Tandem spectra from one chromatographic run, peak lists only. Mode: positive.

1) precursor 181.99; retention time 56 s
54.92=0.442; 65.86=0.356; 88.95=0.596; 97.96=0.779; 99.37=0.308; 106.96=0.673; 115.97=0.914; 116.93=0.808; 124.97=1.000; 127.89=0.336; 133.98=0.856; 134.94=0.644; 138.96=0.327; 139.95=0.423; 142.98=0.644; 152.95=0.269; 152.97=0.385; 154.96=0.539; 156.98=0.365; 173.00=0.327; 174.96=0.106; 176.98=0.279

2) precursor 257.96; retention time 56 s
102.97=0.567; 118.97=0.365; 141.42=0.404; 156.98=0.423; 158.93=0.365; 168.92=0.356; 183.92=0.471; 186.94=0.423; 191.41=0.423; 194.91=0.336; 197.11=0.317; 198.92=0.664; 200.93=0.385; 200.94=0.394; 210.95=0.433; 212.92=0.490; 216.92=0.317; 218.95=0.461; 219.88=0.308; 221.25=0.423; 230.77=0.327; 234.95=1.000; 236.94=0.394; 236.99=0.452; 240.06=0.365; 241.40=0.375; 242.94=0.577; 255.96=0.567

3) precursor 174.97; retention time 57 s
51.03=0.351; 78.06=0.202; 105.86=0.207; 106.96=0.303; 112.25=0.202; 114.85=0.261; 116.94=0.426; 116.98=0.261; 118.42=0.292; 120.95=0.207; 122.93=0.223; 122.95=0.202; 123.94=0.165; 128.48=0.292; 133.98=0.261; 134.94=0.218; 138.95=1.000; 139.94=0.213; 140.84=0.229; 140.88=0.133; 142.98=0.207; 143.23=0.101; 143.98=0.271; 152.95=0.101; 153.94=0.170; 156.96=0.776; 158.97=0.426; 174.98=0.580

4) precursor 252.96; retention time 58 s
58.13=0.276; 62.39=0.243; 84.95=0.243; 97.99=0.243; 99.28=0.229; 114.07=0.219; 120.95=0.286; 132.90=0.229; 132.95=0.252; 138.96=0.224; 164.92=0.248; 170.87=0.329; 173.94=0.262; 181.91=0.267; 183.92=0.229; 184.96=0.252; 185.92=0.238; 198.93=0.853; 200.93=0.424; 208.93=0.295; 212.92=0.248; 214.97=0.243; 216.94=0.452; 217.43=0.448; 217.94=0.252; 234.95=1.000; 248.95=0.238; 252.95=0.395

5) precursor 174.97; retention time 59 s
53.73=0.213; 75.84=0.170; 88.95=0.238; 95.04=0.192; 100.62=0.243; 100.96=0.183; 105.94=0.213; 107.00=0.234; 109.74=0.226; 115.00=0.170; 116.94=0.192; 118.14=0.200; 120.92=0.179; 120.94=0.392; 124.97=0.357; 126.17=0.183; 126.36=0.170; 134.53=0.247; 134.94=0.302; 138.95=0.575; 152.95=0.217; 154.96=0.200; 155.95=0.281; 156.96=0.855; 157.96=0.285; 158.95=0.170; 164.99=0.264; 174.97=1.000

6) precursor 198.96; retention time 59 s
80.95=0.240; 96.34=0.329; 96.94=0.164; 112.22=0.336; 116.93=0.281; 120.95=0.164; 122.95=0.343; 122.97=0.281; 124.01=0.212; 126.18=0.274; 131.97=0.178; 132.91=0.212; 134.94=0.281; 138.96=0.616; 139.96=0.192; 140.96=0.548; 143.57=0.110; 156.96=1.000; 157.98=0.247; 158.96=0.240; 161.96=0.178; 174.97=0.863; 175.96=0.274; 175.99=0.370; 176.17=0.137; 176.97=0.260; 181.04=0.308; 194.99=0.233

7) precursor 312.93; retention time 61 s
60.53=0.452; 87.91=0.374; 102.30=0.365; 178.90=0.409; 198.35=0.452; 204.85=0.383; 218.89=0.452; 224.88=0.322; 233.76=0.400; 237.88=0.365; 247.40=0.391; 251.60=0.339; 252.92=0.443; 258.89=1.000; 259.41=0.443; 261.88=0.356; 276.91=0.931; 277.90=0.461; 278.85=0.400; 285.40=0.391; 286.92=0.391; 291.39=0.513; 291.89=0.383; 292.91=0.322; 294.92=0.609; 294.97=0.391; 295.91=0.461; 296.92=0.696

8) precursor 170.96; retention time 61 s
71.68=0.527; 79.76=0.091; 97.65=0.045; 115.97=0.536; 116.93=0.773; 116.97=0.509; 118.93=0.563; 124.98=0.800; 131.07=0.282; 133.98=0.436; 134.94=1.000; 142.99=0.591; 146.95=0.164; 152.95=0.345; 154.94=0.536

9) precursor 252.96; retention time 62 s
119.05=0.154; 125.97=0.170; 128.62=0.185; 132.44=0.148; 146.13=0.191; 147.73=0.173; 152.95=0.170; 156.21=0.154; 156.97=0.142; 165.90=0.157; 170.44=0.207; 173.97=0.154; 174.98=0.164; 186.93=0.157; 196.94=0.145; 198.92=0.657; 198.97=0.161; 201.44=0.173; 208.93=0.259; 216.94=0.284; 216.99=0.185; 217.93=0.228; 218.93=0.281; 234.95=1.000; 235.94=0.222; 236.95=0.352; 240.47=0.154; 252.96=0.336

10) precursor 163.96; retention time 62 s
76.18=0.456; 88.95=1.000; 106.96=0.806; 110.07=0.515; 115.97=0.515; 116.12=0.184; 116.20=0.146; 116.93=0.612; 120.93=0.466; 124.97=0.476; 134.94=0.340; 140.03=0.437; 154.97=0.126; 155.98=0.505

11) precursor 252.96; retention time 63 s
61.10=0.188; 63.73=0.167; 69.62=0.177; 71.36=0.195; 83.26=0.171; 90.32=0.164; 91.05=0.184; 96.52=0.177; 118.97=0.160; 138.96=0.307; 147.85=0.195; 150.96=0.171; 157.47=0.164; 167.92=0.177; 172.97=0.188; 173.98=0.191; 181.91=0.160; 181.92=0.160; 198.93=1.000; 202.90=0.184; 216.94=0.839; 218.92=0.239; 221.92=0.174; 232.96=0.174; 234.95=0.949; 236.95=0.229; 239.93=0.218; 252.96=0.195

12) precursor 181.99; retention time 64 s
48.53=0.265; 48.62=0.053; 78.25=0.155; 88.95=0.195; 97.96=0.447; 98.20=0.062; 100.95=0.159; 101.40=0.142; 106.97=0.265; 111.34=0.181; 115.80=0.062; 115.97=1.000; 116.97=0.212; 118.94=0.155; 120.94=0.199; 120.97=0.168; 124.98=0.726; 133.98=0.491; 143.01=0.053; 152.96=0.199; 154.96=0.177; 156.95=0.150; 163.96=0.226; 164.99=0.181; 169.89=0.119; 170.97=0.159; 173.47=0.243; 174.98=0.159

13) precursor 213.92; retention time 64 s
71.78=0.351; 88.96=0.322; 91.06=0.375; 95.35=0.256; 97.95=0.315; 105.07=0.333; 107.46=0.303; 113.96=0.315; 115.97=0.280; 116.47=0.256; 124.98=0.315; 132.92=0.286; 133.98=1.000; 134.48=0.322; 134.94=0.494; 136.99=0.268; 138.96=0.280; 140.96=0.292; 142.99=0.339; 150.97=0.280; 152.96=0.280; 155.46=0.327; 163.96=0.393; 166.95=0.286; 169.94=0.303; 173.47=0.286; 174.94=0.351; 174.98=0.292

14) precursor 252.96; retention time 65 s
133.99=0.232; 141.00=0.180; 149.90=0.161; 158.92=0.157; 159.11=0.165; 174.98=0.157; 180.92=0.202; 183.52=0.210; 183.79=0.210; 193.92=0.165; 194.91=0.191; 198.51=0.157; 198.93=0.412; 198.95=0.240; 199.93=0.521; 200.93=0.292; 212.91=0.202; 214.91=0.176; 216.94=1.000; 217.94=0.161; 218.95=0.165; 218.98=0.169; 230.92=0.180; 234.95=0.865; 235.94=0.187; 236.95=0.243; 250.95=0.225; 252.96=0.285

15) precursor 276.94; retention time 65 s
68.74=0.286; 90.24=0.319; 92.18=0.276; 92.90=0.216; 101.95=0.238; 127.45=0.211; 134.94=0.470; 152.95=0.238; 153.95=0.303; 161.90=0.222; 167.92=0.260; 168.92=0.227; 180.92=0.254; 183.90=0.260; 185.92=0.249; 194.91=0.648; 198.92=0.227; 207.27=0.238; 212.92=0.243; 216.94=0.238; 216.97=0.324; 225.18=0.313; 233.91=0.346; 234.95=1.000; 236.95=0.216; 248.95=0.389; 252.96=0.211; 254.97=0.270

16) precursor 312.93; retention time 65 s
105.04=0.302; 136.87=0.425; 157.94=0.324; 174.90=0.345; 192.75=0.324; 206.00=0.324; 225.89=0.453; 227.06=0.381; 232.38=0.266; 232.89=0.388; 245.88=0.266; 249.91=0.288; 251.94=0.367; 258.89=0.338; 261.90=0.388; 264.93=0.281; 269.93=0.273; 276.91=1.000; 278.01=0.273; 278.91=0.353; 286.90=0.295; 290.91=0.432; 294.92=0.856; 295.93=0.360; 296.93=0.331; 300.90=0.396; 302.41=0.460; 312.91=0.273

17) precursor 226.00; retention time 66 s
79.16=0.331; 79.38=0.243; 83.06=0.263; 96.94=0.257; 99.97=0.344; 111.22=0.385; 120.95=0.683; 138.93=0.250; 138.97=1.000; 140.96=0.338; 148.95=0.385; 152.97=0.236; 153.96=0.324; 156.95=0.284; 156.97=0.784; 163.42=0.358; 166.96=0.243; 172.97=0.344; 174.99=0.845; 177.98=0.399; 181.97=0.351; 185.17=0.338; 189.95=0.277; 192.99=0.331; 195.91=0.284; 200.95=0.358; 201.93=0.297; 202.45=0.263

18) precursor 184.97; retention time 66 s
61.54=0.346; 88.95=0.327; 89.45=0.321; 97.96=0.346; 106.96=0.769; 115.97=0.577; 116.00=0.314; 116.46=0.603; 125.97=0.539; 126.97=0.397; 133.98=1.000; 134.88=0.321; 134.95=0.385; 135.20=0.321; 141.44=0.365; 142.99=0.615; 143.49=0.372; 143.97=0.397; 152.96=0.404; 153.99=0.321; 154.95=0.404; 157.07=0.327; 162.92=0.365; 163.97=0.353; 164.46=0.333; 173.96=0.494; 175.23=0.327; 180.90=0.372

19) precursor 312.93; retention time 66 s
65.60=0.353; 118.76=0.340; 154.27=0.269; 155.92=0.333; 173.95=0.353; 174.90=0.378; 234.91=0.346; 239.09=0.269; 248.93=0.269; 250.93=0.314; 258.90=0.673; 259.97=0.327; 260.91=0.263; 261.91=0.308; 261.94=0.295; 262.69=0.391; 263.90=0.263; 269.92=0.295; 270.91=0.385; 275.42=0.340; 276.91=1.000; 277.90=0.321; 278.90=0.256; 291.42=0.353; 292.39=0.321; 294.92=0.545; 295.19=0.333; 312.95=0.513

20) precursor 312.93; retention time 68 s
68.39=0.198; 70.96=0.149; 95.04=0.198; 116.32=0.243; 156.89=0.171; 174.91=0.203; 180.03=0.171; 202.90=0.302; 218.00=0.153; 242.89=0.194; 258.90=0.423; 259.90=0.171; 260.89=0.198; 263.43=0.189; 263.90=0.203; 264.87=0.194; 264.91=0.221; 274.90=0.234; 276.90=0.401; 278.91=0.176; 281.92=0.248; 289.90=0.243; 291.89=0.212; 294.92=1.000; 295.92=0.360; 296.92=0.198; 306.94=0.189; 312.93=0.216

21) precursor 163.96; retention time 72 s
81.29=0.293; 88.95=0.298; 97.96=0.282; 98.05=0.050; 115.94=0.271; 116.93=0.199; 124.97=1.000; 125.47=0.227; 133.98=0.398; 134.95=0.265; 134.97=0.298; 140.95=0.243; 142.98=0.431; 143.99=0.315; 147.53=0.066; 152.95=0.321

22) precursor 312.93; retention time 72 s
123.08=0.167; 123.57=0.191; 152.04=0.187; 159.47=0.206; 168.24=0.191; 210.87=0.158; 213.90=0.292; 215.83=0.211; 242.89=0.182; 242.92=0.206; 246.91=0.139; 247.90=0.144; 248.89=0.187; 252.90=0.191; 257.13=0.172; 258.89=0.440; 259.91=0.201; 260.90=0.182; 276.91=1.000; 277.12=0.211; 278.91=0.158; 282.38=0.191; 286.91=0.144; 294.91=0.479; 296.90=0.230; 297.27=0.153; 308.90=0.158; 312.93=0.191

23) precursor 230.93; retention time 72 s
52.48=0.220; 91.96=0.135; 117.52=0.213; 119.01=0.071; 130.03=0.213; 132.90=0.113; 132.95=0.347; 134.03=0.255; 157.99=0.397; 159.44=0.383; 160.91=0.248; 166.98=0.206; 167.92=0.234; 168.93=1.000; 169.05=0.071; 170.96=0.369; 172.97=0.298; 173.94=0.255; 178.93=0.277; 187.27=0.248; 190.42=0.426; 191.96=0.426; 198.93=0.085; 200.95=0.560; 208.92=0.248; 210.44=0.128; 212.92=0.291; 217.95=0.369

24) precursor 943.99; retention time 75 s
565.97=0.280; 613.06=0.477; 645.15=0.421; 649.73=0.178; 673.72=0.224; 686.72=0.206; 687.06=0.047; 703.30=0.607; 743.59=0.383; 745.36=0.336; 750.38=0.411; 761.12=0.439; 769.96=0.187; 944.00=1.000; 944.09=0.355

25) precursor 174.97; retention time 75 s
52.33=0.152; 66.87=0.228; 67.33=0.254; 95.46=0.183; 98.97=0.234; 104.96=0.213; 109.06=0.239; 120.39=0.167; 120.95=0.310; 128.94=0.178; 133.98=0.208; 134.95=0.188; 138.91=0.244; 138.95=0.325; 138.97=0.340; 139.95=0.178; 139.99=0.213; 140.94=0.157; 140.97=0.228; 140.98=0.096; 143.98=0.279; 152.95=0.269; 156.96=0.406; 157.12=0.122; 158.97=0.244; 165.27=0.127; 174.97=1.000; 175.25=0.112

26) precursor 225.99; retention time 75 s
79.90=0.310; 94.54=0.420; 97.98=0.410; 104.95=0.520; 113.96=0.230; 119.14=0.210; 120.95=0.770; 134.94=0.270; 137.98=0.440; 138.96=0.320; 138.98=0.320; 148.95=1.000; 149.91=0.370; 149.96=0.420; 156.96=0.360; 160.90=0.640; 160.94=0.450; 161.98=0.530; 165.65=0.370; 166.96=0.280; 167.92=0.260; 169.92=0.340; 174.99=0.480; 178.90=0.340; 178.95=0.560; 184.97=0.830; 200.95=0.500; 206.98=0.330

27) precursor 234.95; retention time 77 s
88.37=0.254; 88.50=0.191; 101.48=0.215; 133.00=0.254; 145.93=0.234; 150.51=0.254; 156.97=0.187; 169.92=0.215; 178.92=0.273; 180.84=0.196; 183.91=0.187; 187.93=0.268; 191.94=0.249; 196.94=0.244; 198.92=0.416; 203.93=0.220; 204.95=0.191; 208.92=0.287; 210.92=0.196; 216.94=0.335; 216.95=0.321; 216.97=0.211; 217.81=0.311; 218.65=0.273; 222.42=0.215; 230.93=0.191; 232.44=0.196; 234.95=1.000

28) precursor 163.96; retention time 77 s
97.95=0.175; 106.96=0.569; 106.98=0.226; 111.99=0.111; 114.49=0.155; 115.97=0.205; 116.94=0.108; 124.97=0.727; 133.98=1.000; 134.48=0.131; 134.98=0.135; 138.96=0.165; 140.03=0.104; 142.99=0.364; 143.48=0.131; 152.96=0.178; 163.96=0.131

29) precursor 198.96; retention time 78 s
56.40=0.163; 69.63=0.131; 102.67=0.163; 116.93=0.135; 120.96=0.194; 121.95=0.155; 122.95=0.361; 134.94=0.194; 136.89=0.179; 138.96=0.159; 139.96=0.214; 140.96=0.182; 150.97=0.163; 154.18=0.127; 156.47=0.187; 156.96=0.920; 157.96=0.194; 158.98=0.361; 165.00=0.182; 168.92=0.175; 168.98=0.250; 174.97=1.000; 175.97=0.139; 179.45=0.171; 179.99=0.175; 182.00=0.135; 193.98=0.167; 195.91=0.187

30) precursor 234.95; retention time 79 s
62.04=0.267; 67.34=0.283; 120.97=0.257; 122.98=0.246; 124.00=0.283; 142.99=0.326; 156.05=0.294; 156.97=0.251; 169.93=0.294; 170.96=0.374; 173.43=0.257; 178.92=0.348; 179.05=0.257; 180.92=0.476; 181.92=0.267; 187.43=0.332; 187.92=0.305; 198.93=0.636; 200.93=0.460; 203.44=0.262; 203.93=0.273; 208.92=0.273; 210.92=0.257; 213.93=0.294; 216.36=0.289; 216.94=0.652; 223.93=0.315; 234.95=1.000

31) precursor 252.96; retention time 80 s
47.78=0.130; 62.57=0.142; 75.53=0.175; 80.68=0.135; 92.86=0.130; 110.68=0.139; 114.87=0.133; 134.96=0.154; 144.17=0.145; 147.25=0.133; 152.40=0.151; 154.96=0.142; 170.09=0.135; 178.27=0.148; 180.92=0.325; 185.93=0.265; 194.49=0.157; 198.92=0.624; 200.93=0.250; 201.91=0.160; 208.93=0.196; 210.95=0.169; 216.94=0.750; 234.95=1.000; 235.96=0.181; 236.94=0.151; 238.91=0.181; 252.96=0.385

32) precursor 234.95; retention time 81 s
45.73=0.214; 49.49=0.180; 68.01=0.169; 70.55=0.173; 78.26=0.173; 96.69=0.165; 106.96=0.203; 120.96=0.169; 124.54=0.229; 132.84=0.226; 132.90=0.188; 152.92=0.192; 164.92=0.226; 165.92=0.180; 168.93=0.233; 180.92=0.436; 182.92=0.218; 184.91=0.184; 186.94=0.165; 194.95=0.165; 198.93=0.451; 199.93=0.177; 200.93=0.308; 204.95=0.177; 217.02=0.195; 232.96=0.180; 234.91=0.184; 234.95=1.000

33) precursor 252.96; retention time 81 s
49.86=0.142; 141.02=0.137; 142.92=0.153; 149.91=0.148; 152.73=0.142; 154.96=0.159; 180.42=0.131; 180.92=0.277; 181.94=0.131; 190.42=0.140; 191.44=0.134; 194.91=0.151; 198.93=0.825; 199.92=0.142; 202.87=0.151; 203.78=0.151; 204.46=0.151; 208.93=0.252; 209.95=0.164; 213.44=0.156; 214.95=0.140; 216.93=0.321; 230.93=0.137; 234.46=0.134; 234.95=1.000; 235.93=0.241; 236.94=0.216; 252.95=0.340

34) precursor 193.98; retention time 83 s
88.95=0.426; 116.93=1.000; 123.70=0.234; 129.94=0.277; 134.95=0.542; 136.94=0.277; 138.95=0.394; 140.95=0.415; 148.02=0.521; 155.97=0.404; 156.96=0.447; 156.98=0.436; 158.99=0.596; 174.94=0.351; 174.99=0.915; 176.81=0.181; 176.99=0.500; 186.95=0.500

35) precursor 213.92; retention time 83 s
50.11=0.338; 52.23=0.416; 97.96=0.345; 106.96=0.324; 107.96=0.437; 112.96=0.317; 115.97=0.895; 119.94=0.303; 122.98=0.401; 124.98=0.387; 130.93=0.331; 133.98=1.000; 134.94=0.352; 135.98=0.423; 136.95=0.338; 138.97=0.416; 143.49=0.430; 146.47=0.458; 147.95=0.366; 151.99=0.500; 156.96=0.401; 163.96=0.352; 172.97=0.387; 180.92=0.345; 180.98=0.303; 182.90=0.338; 194.07=0.366; 200.94=0.373

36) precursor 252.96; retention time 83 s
86.94=0.190; 104.95=0.172; 110.58=0.246; 150.30=0.198; 150.49=0.209; 151.00=0.175; 165.90=0.194; 167.92=0.179; 174.99=0.194; 180.92=0.280; 182.92=0.179; 191.93=0.213; 194.90=0.183; 198.93=0.933; 200.92=0.179; 206.42=0.198; 208.85=0.198; 208.92=0.343; 213.65=0.194; 217.94=0.187; 218.93=0.269; 223.08=0.205; 230.06=0.216; 234.60=0.179; 234.95=1.000; 235.94=0.205; 236.99=0.183; 252.95=0.586

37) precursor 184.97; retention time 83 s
86.57=0.332; 88.11=0.289; 88.95=0.497; 97.95=0.267; 106.87=0.257; 106.96=0.460; 115.97=0.540; 116.94=0.545; 118.94=0.315; 120.58=0.273; 121.75=0.257; 124.98=0.754; 125.98=0.315; 133.98=1.000; 134.94=0.497; 135.98=0.257; 138.73=0.267; 138.97=0.438; 140.96=0.460; 142.98=0.278; 145.48=0.267; 145.95=0.615; 152.95=0.273; 158.97=0.283; 162.98=0.289; 172.97=0.315; 173.47=0.332; 174.97=0.246

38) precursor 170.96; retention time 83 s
49.47=0.317; 58.96=0.152; 69.04=0.435; 81.29=0.283; 88.95=0.297; 105.00=0.386; 108.04=0.317; 113.01=0.352; 116.93=0.552; 118.92=0.310; 124.97=0.586; 133.98=0.338; 134.94=1.000; 134.99=0.297; 135.05=0.048; 152.11=0.166; 152.95=0.579; 154.96=0.310; 156.96=0.283; 163.27=0.207; 163.97=0.345; 164.47=0.303; 170.96=0.228

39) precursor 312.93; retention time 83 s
105.00=0.250; 133.23=0.277; 157.91=0.311; 171.90=0.351; 176.09=0.257; 206.87=0.277; 212.92=0.270; 216.93=0.250; 226.34=0.304; 236.37=0.351; 238.90=0.257; 242.89=0.263; 245.88=0.236; 246.90=0.338; 252.44=0.304; 258.90=0.372; 259.91=0.250; 261.88=0.250; 263.90=0.284; 269.92=0.338; 273.90=0.284; 276.91=1.000; 278.91=0.304; 286.90=0.324; 291.39=0.263; 294.92=0.838; 296.92=0.263; 305.42=0.291

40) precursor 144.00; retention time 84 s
52.36=0.245; 60.96=0.313; 70.78=0.356; 88.95=0.325; 95.95=0.074; 97.96=0.294; 106.96=0.368; 115.97=0.344; 116.05=0.092; 116.09=0.068; 116.93=0.638; 116.97=0.307; 120.93=0.110; 122.97=0.184; 124.98=0.607; 125.82=0.276; 133.93=0.074; 133.98=1.000; 134.94=0.344; 138.95=0.319; 139.94=0.294

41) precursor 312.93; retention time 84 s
88.47=0.330; 105.75=0.443; 192.94=0.443; 211.42=0.330; 214.94=0.464; 217.86=0.619; 221.93=0.454; 232.90=0.361; 232.92=0.546; 233.90=0.412; 238.91=0.474; 242.29=0.454; 242.91=0.474; 258.90=0.454; 260.92=0.454; 261.93=0.691; 273.89=0.454; 275.90=0.443; 276.91=1.000; 277.91=0.516; 278.88=0.320; 278.91=0.464; 286.91=0.464; 294.91=0.969; 294.96=0.876; 296.93=0.381; 298.91=0.639; 312.93=0.361

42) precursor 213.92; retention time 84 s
97.95=0.438; 105.96=0.364; 116.97=0.372; 118.93=0.380; 119.97=0.446; 120.95=0.388; 124.98=0.537; 125.20=0.421; 125.98=0.562; 127.94=0.430; 133.98=1.000; 134.94=0.397; 134.98=0.488; 135.95=0.388; 136.95=0.380; 141.94=0.397; 142.98=0.463; 144.49=0.545; 147.98=0.397; 149.03=0.587; 152.95=0.380; 155.92=0.430; 163.96=0.463; 164.96=0.397; 173.49=0.413; 179.99=0.446; 184.97=0.380; 196.92=0.405

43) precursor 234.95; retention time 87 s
47.22=0.427; 87.65=0.268; 104.96=0.318; 124.97=0.318; 132.90=0.325; 137.36=0.363; 138.97=0.287; 142.98=0.363; 145.51=0.357; 150.91=0.414; 164.21=0.274; 168.97=0.274; 170.97=0.293; 180.92=0.497; 181.22=0.325; 182.92=0.293; 185.93=0.452; 186.94=0.484; 191.94=0.287; 196.94=0.357; 198.93=0.847; 200.93=0.548; 214.93=0.408; 216.94=0.363; 217.93=0.299; 218.95=0.280; 223.93=0.388; 234.95=1.000

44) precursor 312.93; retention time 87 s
66.50=0.198; 71.45=0.216; 115.37=0.317; 119.37=0.275; 134.21=0.210; 136.89=0.234; 136.92=0.216; 191.04=0.228; 206.40=0.293; 213.38=0.270; 227.89=0.311; 240.88=0.258; 243.89=0.251; 258.89=0.353; 259.18=0.323; 260.93=0.311; 261.90=0.281; 262.90=0.186; 262.94=0.192; 269.92=0.258; 270.91=0.210; 276.91=1.000; 277.91=0.204; 278.91=0.281; 288.91=0.204; 294.92=0.341; 296.92=0.287; 312.95=0.186

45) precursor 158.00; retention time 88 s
54.67=0.089; 97.96=0.192; 98.96=0.160; 106.96=0.320; 106.99=0.199; 109.20=0.046; 115.97=0.637; 116.93=0.174; 116.97=0.146; 117.65=0.028; 124.97=0.459; 125.47=0.142; 125.51=0.157; 125.98=0.178; 127.89=0.060; 132.65=0.178; 133.98=1.000; 134.48=0.174; 134.94=0.160; 138.95=0.320; 142.98=0.174; 143.48=0.206; 145.99=0.203; 152.95=0.089

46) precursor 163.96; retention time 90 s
46.44=0.340; 54.95=0.103; 57.08=0.474; 97.60=0.192; 97.97=0.353; 103.13=0.096; 106.96=0.212; 108.94=0.289; 115.97=0.333; 116.93=0.365; 124.97=0.423; 125.97=0.212; 133.98=1.000; 134.94=0.244; 136.94=0.083; 138.95=0.244; 142.99=0.295; 144.44=0.045; 154.96=0.314

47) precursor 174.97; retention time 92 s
78.92=0.432; 82.31=0.220; 88.95=0.462; 104.55=0.265; 106.99=0.212; 116.93=0.265; 120.95=0.348; 123.64=0.189; 125.66=0.295; 134.95=0.417; 134.99=0.333; 138.95=1.000; 140.62=0.280; 140.96=0.379; 140.98=0.273; 142.08=0.318; 142.99=0.432; 144.49=0.379; 155.97=0.394; 156.96=0.992; 157.07=0.174; 157.96=0.242; 158.95=0.311; 158.98=0.326; 166.96=0.174; 172.97=0.258; 174.98=0.553; 175.27=0.227

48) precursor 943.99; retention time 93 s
57.21=0.318; 283.47=0.477; 374.11=0.047; 507.49=0.467; 610.47=0.589; 674.62=0.224; 684.67=0.252; 712.80=0.224; 713.72=0.365; 718.63=0.224; 826.64=0.505; 832.56=0.374; 866.59=0.383; 884.59=0.439; 943.99=1.000

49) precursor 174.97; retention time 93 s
45.13=0.246; 59.42=0.354; 68.34=0.354; 99.03=0.292; 100.19=0.292; 104.95=0.392; 116.93=0.584; 119.49=0.038; 120.95=0.215; 122.95=0.323; 132.94=0.377; 138.95=0.723; 140.96=0.277; 155.97=0.492; 156.37=0.408; 156.96=1.000; 157.50=0.146; 157.96=0.269; 157.99=0.115; 158.97=0.292; 163.96=0.539; 172.22=0.069; 174.97=0.916; 174.99=0.385

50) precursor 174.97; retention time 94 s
62.78=0.293; 69.28=0.258; 74.35=0.207; 79.61=0.237; 89.25=0.278; 97.96=0.207; 101.28=0.318; 105.74=0.258; 105.82=0.364; 115.97=0.263; 116.93=0.212; 118.97=0.258; 120.95=0.404; 124.97=0.227; 133.98=0.242; 134.94=0.222; 136.94=0.258; 138.95=0.394; 140.96=0.333; 142.44=0.344; 152.96=0.263; 156.96=0.460; 156.99=0.237; 157.96=0.273; 158.97=0.222; 170.96=0.212; 172.96=0.318; 174.97=1.000

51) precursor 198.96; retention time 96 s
82.74=0.139; 95.26=0.183; 106.33=0.139; 110.54=0.132; 111.52=0.125; 114.29=0.200; 120.95=0.210; 122.95=0.146; 128.38=0.163; 129.85=0.146; 135.94=0.166; 136.56=0.132; 138.89=0.193; 138.95=0.475; 140.95=0.217; 140.97=0.359; 142.90=0.132; 146.44=0.132; 150.95=0.146; 156.96=0.888; 157.96=0.156; 158.97=0.163; 161.98=0.142; 168.96=0.153; 174.97=1.000; 175.97=0.149; 176.98=0.373; 196.54=0.136

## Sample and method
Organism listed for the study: Actinomyces
Acquired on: maXis
Study: ICBG Stuffs Upload
Repository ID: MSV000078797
